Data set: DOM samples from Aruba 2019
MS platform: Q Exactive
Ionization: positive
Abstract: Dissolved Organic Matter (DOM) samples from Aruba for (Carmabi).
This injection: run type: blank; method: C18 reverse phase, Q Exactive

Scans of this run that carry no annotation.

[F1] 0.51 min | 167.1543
84.960 (int. 100)
167.154 (int. 58)
102.971 (int. 26)
120.981 (int. 14)
143.997 (int. 6)
125.071 (int. 3)
125.986 (int. 3)

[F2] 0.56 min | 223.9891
182.902 (int. 100)
218.984 (int. 17)
154.907 (int. 14)
84.960 (int. 10)
200.956 (int. 9)
190.989 (int. 7)
113.964 (int. 5)
200.973 (int. 4)
159.969 (int. 4)
200.913 (int. 3)
177.957 (int. 3)
141.959 (int. 3)
196.012 (int. 3)
155.975 (int. 3)
208.956 (int. 3)
197.943 (int. 3)
182.957 (int. 2)
117.980 (int. 2)
102.971 (int. 2)
169.894 (int. 2)
172.943 (int. 2)
200.930 (int. 2)
178.039 (int. 2)

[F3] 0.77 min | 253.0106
99.987 (int. 100)
117.998 (int. 85)
211.984 (int. 65)
136.008 (int. 35)
229.995 (int. 34)
188.968 (int. 33)
206.979 (int. 33)
76.972 (int. 10)
115.964 (int. 10)
154.019 (int. 6)
170.958 (int. 6)
193.974 (int. 5)
229.958 (int. 3)
134.013 (int. 3)
133.975 (int. 3)
235.001 (int. 2)
165.092 (int. 2)
116.002 (int. 2)

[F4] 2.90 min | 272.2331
227.175 (int. 100)
100.113 (int. 56)
209.165 (int. 27)

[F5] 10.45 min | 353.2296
353.230 (int. 100)
90.977 (int. 13)
80.948 (int. 13)
158.964 (int. 3)
241.105 (int. 3)
216.923 (int. 2)
230.140 (int. 2)
288.760 (int. 1)
340.906 (int. 1)
215.142 (int. 1)
91.911 (int. 1)

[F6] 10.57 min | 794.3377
421.041 (int. 100)
423.020 (int. 67)
463.088 (int. 62)
153.070 (int. 59)
405.010 (int. 58)
152.062 (int. 35)
345.009 (int. 34)
441.031 (int. 32)
268.978 (int. 24)
439.052 (int. 21)
167.086 (int. 18)
363.021 (int. 14)
288.968 (int. 12)
387.054 (int. 11)
369.046 (int. 9)
165.070 (int. 9)
270.957 (int. 8)
91.055 (int. 8)
346.989 (int. 8)
411.094 (int. 6)
184.073 (int. 6)
457.062 (int. 5)
381.033 (int. 4)
515.085 (int. 4)
95.049 (int. 4)
286.989 (int. 4)
270.993 (int. 4)
459.040 (int. 4)

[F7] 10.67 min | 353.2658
353.266 (int. 100)
80.948 (int. 33)
90.977 (int. 32)
158.964 (int. 12)
216.923 (int. 7)
91.055 (int. 3)
209.117 (int. 2)
257.117 (int. 2)
98.105 (int. 2)
118.892 (int. 2)

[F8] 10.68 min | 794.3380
421.041 (int. 100)
153.070 (int. 68)
423.020 (int. 67)
463.088 (int. 59)
405.010 (int. 57)
345.010 (int. 38)
152.062 (int. 36)
441.031 (int. 30)
268.978 (int. 29)
439.051 (int. 19)
167.085 (int. 19)
363.020 (int. 16)
288.969 (int. 12)
387.056 (int. 11)
346.988 (int. 11)
91.055 (int. 10)
165.070 (int. 10)
369.047 (int. 8)
270.958 (int. 7)
457.062 (int. 5)
403.030 (int. 5)
381.031 (int. 5)
286.988 (int. 5)
254.962 (int. 4)
411.093 (int. 4)
459.041 (int. 4)
95.049 (int. 4)
364.998 (int. 3)

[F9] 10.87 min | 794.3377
421.041 (int. 100)
463.088 (int. 65)
153.070 (int. 63)
423.020 (int. 58)
405.010 (int. 53)
345.009 (int. 37)
152.062 (int. 34)
441.030 (int. 27)
268.978 (int. 25)
439.051 (int. 20)
167.085 (int. 19)
363.020 (int. 17)
288.968 (int. 11)
387.056 (int. 11)
346.988 (int. 10)
165.070 (int. 10)
91.055 (int. 9)
369.046 (int. 7)
270.958 (int. 7)
457.063 (int. 6)
286.989 (int. 6)
515.082 (int. 5)
411.094 (int. 5)
381.030 (int. 5)
403.030 (int. 5)
95.049 (int. 4)
459.042 (int. 4)
270.994 (int. 4)

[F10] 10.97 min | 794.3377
421.041 (int. 100)
463.088 (int. 59)
153.070 (int. 54)
423.020 (int. 53)
405.010 (int. 50)
152.062 (int. 33)
345.010 (int. 30)
268.978 (int. 26)
441.031 (int. 23)
363.021 (int. 17)
439.051 (int. 16)
167.085 (int. 14)
387.057 (int. 10)
288.969 (int. 10)
91.055 (int. 9)
165.070 (int. 9)
369.048 (int. 8)
270.957 (int. 7)
346.989 (int. 7)
515.081 (int. 6)
457.063 (int. 6)
411.092 (int. 5)
286.989 (int. 5)
254.962 (int. 5)
403.032 (int. 4)
381.028 (int. 4)
422.965 (int. 3)
169.065 (int. 3)

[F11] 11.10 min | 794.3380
421.041 (int. 100)
153.070 (int. 77)
463.088 (int. 76)
423.020 (int. 73)
405.010 (int. 67)
152.062 (int. 42)
345.009 (int. 42)
268.978 (int. 33)
441.031 (int. 32)
167.086 (int. 24)
439.052 (int. 22)
363.021 (int. 18)
288.968 (int. 15)
165.070 (int. 13)
346.988 (int. 13)
369.046 (int. 12)
91.055 (int. 12)
387.056 (int. 11)
270.957 (int. 10)
411.096 (int. 9)
515.080 (int. 6)
270.994 (int. 5)
364.999 (int. 5)
403.028 (int. 5)
254.963 (int. 4)
457.059 (int. 4)
169.065 (int. 4)
406.988 (int. 4)

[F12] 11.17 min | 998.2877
355.070 (int. 100)
359.028 (int. 80)
299.062 (int. 67)
91.058 (int. 64)
285.010 (int. 51)
429.088 (int. 25)
167.055 (int. 22)
371.101 (int. 22)
225.043 (int. 21)
268.978 (int. 16)
223.064 (int. 15)
149.045 (int. 14)
373.081 (int. 12)
281.050 (int. 12)
303.020 (int. 11)
341.016 (int. 8)
342.998 (int. 7)
239.094 (int. 6)
344.977 (int. 6)
415.036 (int. 6)
283.031 (int. 6)
445.119 (int. 5)
227.023 (int. 4)
221.085 (int. 4)
324.987 (int. 4)
114.074 (int. 3)
359.074 (int. 3)
267.000 (int. 3)

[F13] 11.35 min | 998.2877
355.070 (int. 100)
359.028 (int. 80)
299.062 (int. 76)
91.058 (int. 72)
285.010 (int. 61)
429.089 (int. 31)
167.055 (int. 26)
371.102 (int. 22)
225.043 (int. 20)
373.081 (int. 20)
223.063 (int. 19)
149.045 (int. 18)
268.978 (int. 17)
281.051 (int. 10)
303.020 (int. 10)
239.095 (int. 8)
283.030 (int. 8)
344.976 (int. 7)
342.997 (int. 6)
341.019 (int. 6)
324.987 (int. 6)
221.085 (int. 5)
227.022 (int. 4)
415.038 (int. 4)
445.119 (int. 3)
297.083 (int. 3)
418.990 (int. 3)
114.074 (int. 2)

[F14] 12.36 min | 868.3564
229.068 (int. 100)
495.060 (int. 99)
537.107 (int. 69)
169.068 (int. 45)
421.008 (int. 27)
153.070 (int. 26)
345.011 (int. 25)
247.078 (int. 24)
344.976 (int. 22)
419.027 (int. 20)
227.089 (int. 20)
167.052 (int. 18)
152.062 (int. 17)
461.074 (int. 17)
513.071 (int. 16)
443.064 (int. 14)
402.996 (int. 13)
285.009 (int. 12)
437.037 (int. 12)
479.029 (int. 12)
177.073 (int. 11)
91.055 (int. 11)
401.017 (int. 11)
195.084 (int. 10)
342.997 (int. 10)
485.110 (int. 8)
346.956 (int. 8)
245.099 (int. 8)

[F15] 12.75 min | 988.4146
229.068 (int. 100)
479.028 (int. 33)
421.007 (int. 25)
521.076 (int. 24)
344.976 (int. 21)
573.070 (int. 20)
247.079 (int. 18)
402.996 (int. 17)
330.960 (int. 13)
346.955 (int. 13)
345.011 (int. 12)
497.040 (int. 11)
169.068 (int. 9)
91.055 (int. 8)
615.120 (int. 8)
563.121 (int. 7)
167.053 (int. 6)
153.070 (int. 5)
177.073 (int. 5)
227.089 (int. 4)
481.007 (int. 4)
539.085 (int. 4)
427.035 (int. 4)
165.070 (int. 3)
591.079 (int. 3)
499.019 (int. 3)
405.011 (int. 3)
152.062 (int. 3)

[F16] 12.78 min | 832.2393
355.070 (int. 100)
299.062 (int. 90)
91.058 (int. 59)
239.095 (int. 53)
285.009 (int. 38)
167.055 (int. 35)
359.029 (int. 26)
225.043 (int. 24)
221.084 (int. 21)
149.045 (int. 20)
344.976 (int. 15)
268.979 (int. 12)
281.051 (int. 11)
373.080 (int. 10)
415.035 (int. 10)
429.089 (int. 9)
418.996 (int. 8)
283.032 (int. 8)
303.020 (int. 7)
227.023 (int. 6)
114.074 (int. 3)
267.000 (int. 3)
295.103 (int. 3)
93.037 (int. 2)
342.999 (int. 2)
324.985 (int. 2)

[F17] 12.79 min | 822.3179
359.028 (int. 100)
419.028 (int. 93)
169.068 (int. 28)
91.058 (int. 28)
245.066 (int. 27)
533.113 (int. 25)
243.086 (int. 20)
421.009 (int. 19)
229.068 (int. 12)
247.079 (int. 11)
225.076 (int. 10)
344.977 (int. 9)
491.068 (int. 9)
585.108 (int. 9)
402.996 (int. 8)
321.099 (int. 7)
342.997 (int. 7)
227.054 (int. 6)
93.037 (int. 6)
269.104 (int. 5)
245.090 (int. 5)
323.076 (int. 4)
305.033 (int. 4)
341.019 (int. 4)
225.042 (int. 4)
443.804 (int. 4)
219.154 (int. 4)
345.136 (int. 4)

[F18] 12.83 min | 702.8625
226.951 (int. 100)
158.964 (int. 55)
90.977 (int. 52)
362.927 (int. 15)
294.940 (int. 4)
430.913 (int. 3)
514.809 (int. 2)

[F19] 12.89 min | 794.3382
421.041 (int. 100)
153.070 (int. 80)
423.020 (int. 75)
405.010 (int. 60)
463.088 (int. 59)
152.062 (int. 45)
345.010 (int. 37)
441.032 (int. 33)
268.978 (int. 30)
167.085 (int. 22)
439.051 (int. 16)
288.968 (int. 16)
363.020 (int. 12)
91.055 (int. 11)
346.990 (int. 10)
165.070 (int. 9)
369.046 (int. 8)
403.029 (int. 7)
387.057 (int. 7)
254.963 (int. 6)
270.958 (int. 5)
286.991 (int. 5)
411.093 (int. 5)
169.065 (int. 5)
270.995 (int. 5)
457.061 (int. 5)
515.081 (int. 4)
117.070 (int. 3)

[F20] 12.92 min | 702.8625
226.951 (int. 100)
158.964 (int. 51)
90.977 (int. 41)
362.926 (int. 11)
294.940 (int. 5)
430.910 (int. 3)

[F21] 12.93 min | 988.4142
229.068 (int. 100)
479.029 (int. 31)
421.007 (int. 26)
344.976 (int. 23)
521.076 (int. 20)
573.070 (int. 19)
247.078 (int. 19)
402.997 (int. 15)
345.011 (int. 14)
330.960 (int. 13)
497.040 (int. 12)
169.068 (int. 10)
346.956 (int. 10)
91.054 (int. 8)
167.052 (int. 8)
615.118 (int. 6)
563.119 (int. 6)
177.073 (int. 4)
481.006 (int. 4)
167.086 (int. 4)
227.089 (int. 4)
539.083 (int. 4)
153.070 (int. 3)
499.019 (int. 3)
462.996 (int. 3)
515.051 (int. 3)
445.046 (int. 2)
152.062 (int. 2)

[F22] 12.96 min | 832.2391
355.070 (int. 100)
299.062 (int. 100)
91.058 (int. 80)
239.095 (int. 57)
285.009 (int. 44)
167.055 (int. 38)
359.028 (int. 30)
225.042 (int. 26)
221.084 (int. 24)
149.045 (int. 22)
344.976 (int. 17)
281.051 (int. 13)
373.078 (int. 12)
268.978 (int. 12)
415.036 (int. 11)
418.995 (int. 10)
303.020 (int. 10)
429.089 (int. 8)
283.030 (int. 6)
227.022 (int. 5)
295.103 (int. 4)
341.020 (int. 4)
114.073 (int. 4)
285.039 (int. 3)
400.983 (int. 3)
266.998 (int. 3)
342.997 (int. 3)
339.331 (int. 2)

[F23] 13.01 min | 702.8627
226.951 (int. 100)
158.964 (int. 57)
90.977 (int. 45)
362.925 (int. 18)
294.938 (int. 5)
430.914 (int. 3)

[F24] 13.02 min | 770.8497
226.951 (int. 100)
158.964 (int. 45)
90.977 (int. 35)
362.925 (int. 16)
430.915 (int. 7)
294.939 (int. 4)

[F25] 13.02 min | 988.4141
229.068 (int. 100)
479.028 (int. 35)
521.076 (int. 24)
421.006 (int. 22)
573.070 (int. 21)
344.976 (int. 20)
247.078 (int. 19)
402.997 (int. 18)
345.011 (int. 15)
330.960 (int. 15)
497.039 (int. 13)
169.068 (int. 12)
346.956 (int. 11)
615.118 (int. 8)
563.120 (int. 7)
91.055 (int. 7)
167.052 (int. 7)
177.073 (int. 5)
153.070 (int. 4)
167.086 (int. 4)
499.020 (int. 4)
227.089 (int. 4)
591.080 (int. 4)
481.008 (int. 3)
152.062 (int. 3)
462.997 (int. 3)
539.084 (int. 3)
195.083 (int. 2)

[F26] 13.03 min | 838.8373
226.951 (int. 100)
158.964 (int. 41)
90.977 (int. 28)
362.926 (int. 26)
430.915 (int. 20)
294.939 (int. 7)
243.735 (int. 3)
439.176 (int. 3)
301.729 (int. 2)
243.846 (int. 2)

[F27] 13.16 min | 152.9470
111.969 (int. 100)
89.002 (int. 70)
117.960 (int. 37)
98.008 (int. 37)
130.017 (int. 29)
129.979 (int. 25)
88.953 (int. 21)
88.005 (int. 18)
100.015 (int. 16)
135.970 (int. 14)
101.011 (int. 13)
112.018 (int. 13)
102.022 (int. 12)
140.975 (int. 9)
102.949 (int. 8)
97.010 (int. 7)
127.990 (int. 6)
101.962 (int. 6)
147.966 (int. 5)
84.012 (int. 5)
115.965 (int. 5)
138.957 (int. 4)
125.965 (int. 4)
107.002 (int. 4)
113.964 (int. 4)
118.967 (int. 4)
107.013 (int. 4)
84.938 (int. 4)
